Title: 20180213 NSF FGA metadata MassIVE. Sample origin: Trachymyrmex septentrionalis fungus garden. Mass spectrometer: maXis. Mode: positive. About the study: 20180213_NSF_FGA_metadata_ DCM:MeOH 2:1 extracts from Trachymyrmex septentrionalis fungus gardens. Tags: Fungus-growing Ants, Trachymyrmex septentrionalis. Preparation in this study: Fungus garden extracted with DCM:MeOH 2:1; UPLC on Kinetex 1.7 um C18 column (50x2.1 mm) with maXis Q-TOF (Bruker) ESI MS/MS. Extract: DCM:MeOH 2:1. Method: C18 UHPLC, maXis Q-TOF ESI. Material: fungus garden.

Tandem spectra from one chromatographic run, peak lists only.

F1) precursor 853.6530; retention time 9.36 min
strong (>30%): 334.1609 352.1700 332.1488
medium (5-30%): 463.2838 283.0193 174.0663 335.1670 467.2784 306.1700 157.1252 665.4471 272.1678 334.2417 114.0911

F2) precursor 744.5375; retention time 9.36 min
strong (>30%): 744.5410 742.5277
medium (5-30%): 603.5371 632.4222 630.4157 184.0723 308.1479 249.0799 309.1520 563.9141 605.5585 281.0367 281.1145 684.5250

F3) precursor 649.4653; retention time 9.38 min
strong (>30%): 649.4624 647.4550
medium (5-30%): 213.0734 537.3471 294.1375 589.4326 425.2065 304.1577 286.1402 538.3466 168.1012 406.2170 195.0665 245.1184

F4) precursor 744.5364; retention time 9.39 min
strong (>30%): 744.5374
medium (5-30%): 308.1489 601.5136 684.5281 742.5327 334.1613 605.5532 407.1645 741.5142 666.5198 234.1452 520.2947 195.0694 244.1333

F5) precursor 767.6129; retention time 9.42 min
strong (>30%): 308.1473
medium (5-30%): 184.0741 309.1527 666.5269 139.1148 238.1348 251.0937 288.1248 764.5013 310.1404 244.1313 201.1310 278.1395 468.2835

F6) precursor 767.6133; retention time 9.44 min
strong (>30%): 308.1497
medium (5-30%): 288.1180 262.1527 184.0701 290.1360 705.4932 309.1549 217.1175 291.1284 294.2099 308.1011 339.2011 101.0629 163.1355

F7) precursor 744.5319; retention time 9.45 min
strong (>30%): 744.5316
medium (5-30%): 308.1472 684.5130 572.3881 251.0872 742.5167 632.4056 685.5118 633.4100 290.1343
weak (<5%): 630.3987 262.1377 577.4698 573.4100

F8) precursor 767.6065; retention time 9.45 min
strong (>30%): 308.1454 184.0704
medium (5-30%): 262.1367 767.6132 263.1418 151.0369 290.1383 306.1283 707.6230 157.1192 349.1620 280.1447 272.1273 720.5054

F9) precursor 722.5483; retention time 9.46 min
strong (>30%): 308.1457 290.1348 244.1327 309.1478
medium (5-30%): 262.1408 251.0862 280.1495 263.1380 216.1615 234.1432 174.1277 291.1393 307.1400 216.1388

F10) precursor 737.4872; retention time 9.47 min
strong (>30%): 599.5006 308.1433
medium (5-30%): 600.5007 290.1410 735.4713 337.2726 123.1144 244.1329 573.4854 263.2361 575.4263 164.0070 595.4701 115.0801

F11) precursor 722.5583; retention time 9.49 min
strong (>30%): 308.1499 290.1438 262.1463
medium (5-30%): 280.1555 234.1528 244.1325 309.1505 251.0918 218.1523 306.1342 269.1078 288.1228 720.5164 272.1374

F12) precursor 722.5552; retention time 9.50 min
strong (>30%): 308.1500 262.1484
medium (5-30%): 244.1313 290.1411 309.1503 234.1443 216.1396 280.1558 251.0882 326.1580 272.1301 340.2084 291.1405 248.1217

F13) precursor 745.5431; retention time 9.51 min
strong (>30%): 745.5481 684.5201
medium (5-30%): 632.4117 743.5206 742.5121 600.5061 572.4000 601.5203 605.5529 308.1452 603.5142 95.0849 602.5110 263.2397

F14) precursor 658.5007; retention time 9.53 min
strong (>30%): 658.5009
medium (5-30%): 656.4839 546.3801 544.3568 547.3825 434.2514 432.2281
weak (<5%): 545.3676 227.0914 306.1317 320.0375 546.2489 415.2175 435.2481

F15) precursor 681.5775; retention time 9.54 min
strong (>30%): 264.1200 282.2816
medium (5-30%): 264.2643 666.6491 107.0502 265.1352 252.2677 299.9907 300.2795 427.4046 262.1065 245.1134 265.2741 253.2740

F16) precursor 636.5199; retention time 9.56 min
strong (>30%): 264.1216
medium (5-30%): 192.1379 190.1231 236.1257 163.1113 265.1263 218.1181 150.0921 246.1123 107.0471 193.1399
weak (<5%): 266.1246 191.1233 121.0964

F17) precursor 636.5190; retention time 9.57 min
strong (>30%): 264.1211 190.1220
medium (5-30%): 192.1356 236.1278 150.0912 265.1252 218.1167 193.1389 310.3056 262.1070
weak (<5%): 163.1100 579.3604 191.1222 327.0749

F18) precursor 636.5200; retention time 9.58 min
strong (>30%): 264.1205 192.1388 218.1137
medium (5-30%): 262.1063 265.1295 323.1928 236.1350 190.1168 327.0681 325.2026 327.3265 173.0886 165.1265 371.1934

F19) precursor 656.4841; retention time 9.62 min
strong (>30%): 656.4849 544.3555
medium (5-30%): 546.3652 264.2812 545.3582 471.3110 255.0687 410.3305 111.0405 268.8289 531.2101 546.4037 207.0931 468.2367

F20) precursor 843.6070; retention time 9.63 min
strong (>30%): 843.5985
medium (5-30%): 599.5168 783.6104 784.5892 761.5827 97.0659 424.7949 723.4705 295.1764 266.0294 326.2279 785.6149 417.8681 258.9576

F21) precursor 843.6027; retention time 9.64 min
strong (>30%): 843.6038
medium (5-30%): 600.5052 599.4905 783.5913 337.2675 519.4005 841.5670 353.0687 783.5164 282.1811 784.4710 423.1238 784.5688 279.2193

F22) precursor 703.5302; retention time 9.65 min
strong (>30%): 177.0868 265.1758 193.1192 337.2322
medium (5-30%): 338.2339 425.3192 266.1801 701.6120 178.0902 249.1491 497.3858 95.0606 498.3712 438.2977

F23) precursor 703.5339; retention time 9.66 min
strong (>30%): 177.0884 265.1767 337.2336 193.1190
medium (5-30%): 178.0908 353.2671 266.1842 179.0943 197.1293 281.2109 367.3046 300.0613 645.3679 338.2388

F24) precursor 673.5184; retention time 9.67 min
strong (>30%): 177.0871 337.2336 193.1181 265.1765
medium (5-30%): 178.0874 497.3782 194.1196 425.3198 209.1501 266.1781 575.5001
weak (<5%): 338.2466 498.3802 179.1022

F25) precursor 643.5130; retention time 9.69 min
strong (>30%): 177.0874 193.1194 337.2346
medium (5-30%): 497.3780 194.1241 178.0889 498.3782 338.2369 209.1478
weak (<5%): 123.0682 339.2503 210.1605 378.1874 98.9824

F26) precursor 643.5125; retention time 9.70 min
strong (>30%): 177.0880 337.2350 193.1173
medium (5-30%): 497.3776 194.1189 178.0884 498.3868 338.2429
weak (<5%): 179.0980 265.1716 353.2664 209.1452 355.2519 389.0103

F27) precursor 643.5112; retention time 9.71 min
strong (>30%): 177.0875 193.1190 337.2333
medium (5-30%): 497.3790 191.1024 353.2517 498.3844
weak (<5%): 195.1219 194.1194 209.1466 338.2277 178.0932 266.1813 179.1027

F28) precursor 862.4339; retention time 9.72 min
strong (>30%): 546.1837 803.5703 826.4070 507.1658 245.9202 495.1593 389.2762 858.6225 844.4019 439.2172 474.1466 329.1739 859.6100 331.1545

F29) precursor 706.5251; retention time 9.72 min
strong (>30%): 706.5308
medium (5-30%): 594.4055 288.1265 436.2709 595.4150 549.4048 362.2051 482.2726 637.4899 318.2003 109.0650 475.3184 244.1041 372.2514

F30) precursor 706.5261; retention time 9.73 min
strong (>30%): 706.5262 594.3972 604.4486
medium (5-30%): 181.1200 595.4251 638.4864 290.2165 492.3261 318.2089 363.1925 262.1451 241.1931 448.3376 390.1904

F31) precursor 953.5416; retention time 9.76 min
strong (>30%): 563.2219 619.2889 675.3476 676.3521 564.2314 731.4163 732.4200
medium (5-30%): 620.3026 163.1094 205.1204 767.3391 565.2356 729.2708 415.1712

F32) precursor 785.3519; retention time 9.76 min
strong (>30%): 563.2288 219.1769 619.2972
medium (5-30%): 220.1745 164.1170 184.0708 108.0549 159.0802 107.0489 573.4949 457.1889 536.4197 416.1739 563.1626

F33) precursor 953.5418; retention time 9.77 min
strong (>30%): 563.2260 564.2371 619.2813 731.4167 620.2975 675.3442 163.1090
medium (5-30%): 676.3574 732.4185 415.1736 712.3081 731.3475 107.0454 149.0595

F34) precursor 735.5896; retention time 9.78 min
strong (>30%): 391.2590
medium (5-30%): 521.3965 392.2698 409.2738 410.2741 735.5883 279.1321 233.1251 391.2072 540.4097 363.2653 493.4015 570.2994 539.4135

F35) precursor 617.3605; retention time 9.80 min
strong (>30%): 219.1751
medium (5-30%): 220.1784 163.1161 336.1213 333.1153 351.1165 475.1801 352.1310 540.0110 570.2991 291.0974 552.3089 433.4065 477.9953

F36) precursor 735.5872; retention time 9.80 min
strong (>30%): 391.2622 279.1319 521.3940
medium (5-30%): 599.5313 392.2565 363.2599 651.5348 733.4309 624.4627 493.4025 732.4207 540.3187 523.4033 623.4545

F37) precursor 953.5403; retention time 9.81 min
strong (>30%): 563.2253 619.2911 731.4138 564.2399
medium (5-30%): 675.3547 205.1170 163.1129 711.2712 415.1690 732.4221 527.3027 676.3489 565.2125 879.4656

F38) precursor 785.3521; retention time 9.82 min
strong (>30%): 184.0729 563.2321
medium (5-30%): 565.2300 219.1742 575.5143 619.3034 564.2333 184.0425 163.1062 107.0537 321.2132 159.0670 185.0784 619.3531

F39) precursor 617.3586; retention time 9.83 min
strong (>30%): 219.1747
medium (5-30%): 351.1272 336.1188 333.1174 477.9909 540.0047 338.1081 317.0807 477.2632 569.2870 259.1603 352.1186 334.1217 475.1939

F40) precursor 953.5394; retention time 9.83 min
strong (>30%): 563.2207 619.2879 731.4067 676.3476 620.2840 675.3500 564.2260 415.1664 732.4190 205.1185
medium (5-30%): 565.2255 623.4266 769.4646 681.1384

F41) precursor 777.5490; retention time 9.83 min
strong (>30%): 777.5546 775.5353 184.0717 267.0859
medium (5-30%): 718.5269 221.0825 576.4964 146.9881 249.0688 717.5196 535.2973 263.2267 621.4212 309.1887

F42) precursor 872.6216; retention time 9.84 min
strong (>30%): 872.6172
medium (5-30%): 870.6056 812.5994 184.0707 362.1622 374.1882
weak (<5%): 810.6050 816.5687 363.2409 605.4553 810.5510 473.1561 97.0644 360.1480

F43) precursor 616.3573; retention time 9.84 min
strong (>30%): 219.1697 351.1252 333.1141
medium (5-30%): 108.0866 220.1804 477.2618 336.1158 336.1390 358.1552 446.1778 163.1054 552.3397 215.1286 477.7677

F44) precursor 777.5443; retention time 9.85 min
strong (>30%): 777.5517 184.0714
medium (5-30%): 775.5317 267.0852 285.0942 247.0573 266.0749 577.0266 663.4089 221.0872 175.0699 157.1201 774.7017 718.5300

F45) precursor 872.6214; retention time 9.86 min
strong (>30%): 872.6235
medium (5-30%): 870.6060 812.6000 813.6232 362.1496 316.1501 349.1873
weak (<5%): 700.4614 254.1197 115.0746 786.0105 870.7370 363.1815 760.5151

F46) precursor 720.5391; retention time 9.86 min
strong (>30%): 720.5395 608.4135
medium (5-30%): 609.4294 496.2807 436.2707 566.4158 564.4293 163.1521 610.4399 373.2558 278.1378 390.2598 392.2716 549.3934

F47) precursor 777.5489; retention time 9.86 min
strong (>30%): 777.5417 775.5319 267.0810 184.0717
medium (5-30%): 575.4907 221.0849 265.0670 663.4156 285.0886 355.0648 249.0735 717.5255 719.5211 268.0786

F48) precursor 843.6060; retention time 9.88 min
strong (>30%): 783.5845 843.6104 563.2410 619.2833 564.2318 784.4816
medium (5-30%): 761.6141 248.0313 323.1576 565.2504 345.0511 620.2925 323.1155 504.3846

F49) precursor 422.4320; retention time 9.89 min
strong (>30%): 340.3498 422.4259 341.3715
medium (5-30%): 109.0157 275.9870 183.0231 207.1943 242.2561 109.0953 314.8056 185.1230 177.0155 342.3342
weak (<5%): 102.0826

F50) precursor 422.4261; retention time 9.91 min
strong (>30%): 340.3513 341.3542
medium (5-30%): 340.2924 115.9658 109.0561 102.0954 147.0303 240.2298
weak (<5%): 342.3705 116.1141 244.1497 221.9945 187.9960 331.9646

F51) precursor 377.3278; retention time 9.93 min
strong (>30%): 375.2850
medium (5-30%): 237.1607 374.2680 157.0979 213.1601 252.1780 211.1520 125.1320 185.1438 375.1709 195.1103 197.1264 155.0848 343.3416

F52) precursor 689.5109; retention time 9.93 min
strong (>30%): 689.5050 577.3753
medium (5-30%): 465.2496 578.3869 466.2481 171.0891 579.3770 259.2263 109.1023 241.0637 241.1300 663.9459 338.2789 601.0889

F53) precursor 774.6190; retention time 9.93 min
strong (>30%): 511.3450 219.1714 512.3535
medium (5-30%): 265.0681 221.0794 575.4962 594.1813 513.3663 322.2000 717.5240 772.5914 237.1155 603.5272 482.3405

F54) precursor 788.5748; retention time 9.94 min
strong (>30%): 575.4947 786.5753 576.4969 184.0756
medium (5-30%): 784.5660 786.4844 678.4509 785.0607 186.0837 678.4243 263.2372 449.7066 445.2503 785.5251

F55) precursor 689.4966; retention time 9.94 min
strong (>30%): 689.4941
medium (5-30%): 577.3719 578.3763
weak (<5%): 465.2542 253.0963 575.4962 135.0775 687.5573 235.2066 687.4443 360.2546 183.1227 359.2224 415.2436

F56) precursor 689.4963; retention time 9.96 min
strong (>30%): 689.4931
medium (5-30%): 577.3624 465.2474 578.3684
weak (<5%): 578.4087 579.3840 578.4550 207.0997 333.0740 331.1404 277.1154 211.0287 142.9444 409.3819

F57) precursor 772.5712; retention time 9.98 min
strong (>30%): 772.5735 335.2169 391.2775
medium (5-30%): 184.0683 575.4335 519.3706 219.1676 207.1351 575.4679 221.0804 364.2770 291.1766 224.1020 255.2065

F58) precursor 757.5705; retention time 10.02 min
strong (>30%): 757.5687
medium (5-30%): 645.4424 515.3866 646.4622 432.2321 431.2618
weak (<5%): 691.5048 516.3825 184.0652 180.9825 543.3860 193.1064 151.1166 690.4876

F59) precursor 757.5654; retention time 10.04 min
strong (>30%): 757.5697
medium (5-30%): 645.4386 646.4482 432.2404 431.2505 515.3891
weak (<5%): 184.0700 185.0725 599.5056 433.2351 545.4016 575.5082 628.4446 151.1103

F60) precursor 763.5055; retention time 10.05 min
strong (>30%): 621.4850 164.0063 599.4944 763.5044 622.4838
medium (5-30%): 120.9658 600.5089 439.2175 184.0721 176.9921 246.1445 719.4474 392.1906 244.1302

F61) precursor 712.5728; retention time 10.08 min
strong (>30%): 239.0522
medium (5-30%): 573.4880 149.0608 433.3066 298.2773 221.0411 574.5048 184.9483 629.9572 457.0339 164.1560 135.0726 678.9880 241.0768

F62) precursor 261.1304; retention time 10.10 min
strong (>30%): 261.1266
medium (5-30%): 149.1369 232.1165 200.0768 167.8654 215.8005 170.0869 175.1178 259.1157 215.8951 220.1552 240.8678 220.8777 245.0782

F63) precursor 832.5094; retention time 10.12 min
strong (>30%): 832.5094
medium (5-30%): 236.0288 258.0410 439.2202 552.2514 600.5131 601.5242 594.3196 753.0483 239.9975 415.2150 397.2730 462.1966 577.2741

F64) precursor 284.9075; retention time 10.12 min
strong (>30%): 230.8645 215.8898 210.8840 202.8645 208.8783
medium (5-30%): 211.8848 232.8694 192.8847 204.8686 115.9627 228.8988 118.9666 220.8635 194.8650

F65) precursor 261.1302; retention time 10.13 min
strong (>30%): 261.1304 184.0967
medium (5-30%): 205.0428 215.8887 163.0982 188.0776 183.0888 175.9985 115.9623

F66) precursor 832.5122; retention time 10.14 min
strong (>30%): 832.5098 236.0271
medium (5-30%): 623.4884 576.2640 552.2627 554.2665 439.2185 454.2553 156.0718 240.0038 773.6456 599.5063 829.5979 415.2299

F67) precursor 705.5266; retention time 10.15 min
strong (>30%): 705.5314 639.4995 703.5073 304.1541
medium (5-30%): 322.1696 434.2899 640.5168 245.1297 350.1563 646.4907 261.1866 462.2870 217.1265 575.4148

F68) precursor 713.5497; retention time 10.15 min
strong (>30%): 433.3051 713.5435
medium (5-30%): 434.3137 221.0453 573.4885 303.2201 295.0352 437.7914 695.5172 149.0817 528.3304 433.2300 711.6109 237.2127

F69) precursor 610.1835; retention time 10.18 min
strong (>30%): 355.0696 239.0937 285.0092 281.0506
medium (5-30%): 299.0635 357.0697 356.0720 266.9988 221.0824 418.9880 147.0648 225.0422 167.0541 326.9767

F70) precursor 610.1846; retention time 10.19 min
strong (>30%): 355.0735 356.0675 267.0020 285.0082 415.0374 299.0576 221.0863
medium (5-30%): 149.0465 167.0589 239.0957 286.0107 223.0861 420.9900 418.9930

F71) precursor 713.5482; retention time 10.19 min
strong (>30%): 433.3066 713.5449 434.3078
medium (5-30%): 671.4089 159.9877 105.0653 333.2045 672.3992 435.3026 576.4847 574.4792 573.4825 109.0970 155.0665

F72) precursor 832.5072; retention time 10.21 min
strong (>30%): 832.5172
medium (5-30%): 236.0248 830.6115 576.2700 258.0121 829.5428 221.0787 540.3477 677.0172 607.0136 245.0869 515.3973 829.6163 220.1938

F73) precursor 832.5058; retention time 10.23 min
strong (>30%): 832.5013
medium (5-30%): 439.2174 236.0305 718.4691 163.0572 95.0843 576.2639 291.2356 376.0314 195.1151 414.2137 361.1628 415.3203 416.3596

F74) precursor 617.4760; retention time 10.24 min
strong (>30%): 617.4720 413.9790 356.0777 615.5792
medium (5-30%): 539.9928 477.9890 117.9540 507.3594 449.5338 557.4781 475.9817 351.9528 373.0000 433.9923

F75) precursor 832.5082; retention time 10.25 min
strong (>30%): 832.5187
medium (5-30%): 415.2225 576.2756 236.0248 233.9742 263.2313 99.0823 266.9837 467.2196 137.1283 830.6430 140.0683 355.0598 482.3478

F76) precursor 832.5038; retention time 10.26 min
strong (>30%): 832.5082 439.2187 236.0290
medium (5-30%): 415.2266 109.0968 623.5234 552.2491 599.4994 258.0148 217.0589 829.0320 830.3130 610.4907 531.3043

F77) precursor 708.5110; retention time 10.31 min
strong (>30%): 495.2660 551.3221 552.3203 607.3841
medium (5-30%): 608.3941 663.4507 439.1997 496.2630 495.1639 322.1654 547.4141 664.3829 377.3195 496.3255

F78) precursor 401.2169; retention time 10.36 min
strong (>30%): 352.6815 353.6780
medium (5-30%): 353.1788 344.6689 354.1794 325.1443 264.0996 147.1196 354.6753 278.9783 271.1071 287.1173 362.1187 278.0700

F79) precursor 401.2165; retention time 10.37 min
strong (>30%): 352.6754 353.6771
medium (5-30%): 353.1826 354.1804 248.0896 117.9616 264.0981 346.6666 345.6594 174.1343 222.0205 189.1627 340.9817 345.1655

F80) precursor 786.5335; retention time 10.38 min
strong (>30%): 124.0847 575.4998 551.3322 125.0806 576.5020 184.0715
medium (5-30%): 607.3918 496.2638 495.2573 784.4800 123.0905 664.4514 608.3847 116.0725

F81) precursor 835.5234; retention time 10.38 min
strong (>30%): 173.0765
medium (5-30%): 832.5112 355.0717 833.5114 299.0568 174.0838 223.0620 552.2623 236.0287 602.5244 685.4250 430.0904 439.2146 686.4283

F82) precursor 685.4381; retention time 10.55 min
strong (>30%): 685.4337 615.4919
medium (5-30%): 616.5046 616.4154 109.1062 617.5072
weak (<5%): 217.1242 683.3648 251.0290 123.0760 682.2791 433.2414 504.1660 475.1516

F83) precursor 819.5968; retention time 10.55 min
strong (>30%): 819.5919 817.5661
medium (5-30%): 817.5085 154.0999 705.4726 615.4901 588.3915 577.3229 707.3832 155.0747 439.1960 708.4488 616.5030 604.5432

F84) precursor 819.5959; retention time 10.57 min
strong (>30%): 819.5923
medium (5-30%): 817.5802 708.4682 707.4666 816.0458 278.1240 482.2598 318.9954 554.0227 532.9465 663.9092 739.5100 468.3319 765.5562

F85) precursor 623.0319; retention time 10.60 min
strong (>30%): 540.0054 623.0360
medium (5-30%): 477.9854 457.9788 558.0172 475.9934 331.9476 393.9677 413.9704 415.9748 478.9839 541.0142 204.9709 290.0071

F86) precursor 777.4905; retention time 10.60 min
strong (>30%): 184.0718 641.5099
medium (5-30%): 642.5093 124.9991 775.5729 185.0782 499.0008 385.2680 617.3502 413.3064 371.1046 599.4758 304.1772 734.0121

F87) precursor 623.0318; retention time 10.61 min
strong (>30%): 540.0012 623.0316 393.9691 558.0145
medium (5-30%): 477.9882 413.9758 475.9893 455.9745 274.9272 289.9352 541.0103 478.9892 269.9355 520.0084

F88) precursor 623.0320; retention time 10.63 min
strong (>30%): 623.0322 540.0047 558.0162 477.9888
medium (5-30%): 455.9843 393.9661 331.9502 415.9671 541.0020 413.9848 411.9828 287.9484 475.9987 457.9681

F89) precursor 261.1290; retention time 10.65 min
strong (>30%): 261.1279
medium (5-30%): 179.1218 259.1531 159.0508 183.0911 259.1793 126.9646 105.0761

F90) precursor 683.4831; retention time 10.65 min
strong (>30%): 615.4935 616.5007
medium (5-30%): 681.2778 313.2756 479.9773 207.0971 677.4292 603.9894 681.0235 338.2763 505.3348 591.2660 617.5100 618.5004

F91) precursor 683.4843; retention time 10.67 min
strong (>30%): 615.4924
medium (5-30%): 616.5006 616.5417 379.0448 609.3954 617.5060 681.3087 681.5692 143.0650 504.1522 262.9306 321.1247 325.2244 461.4197
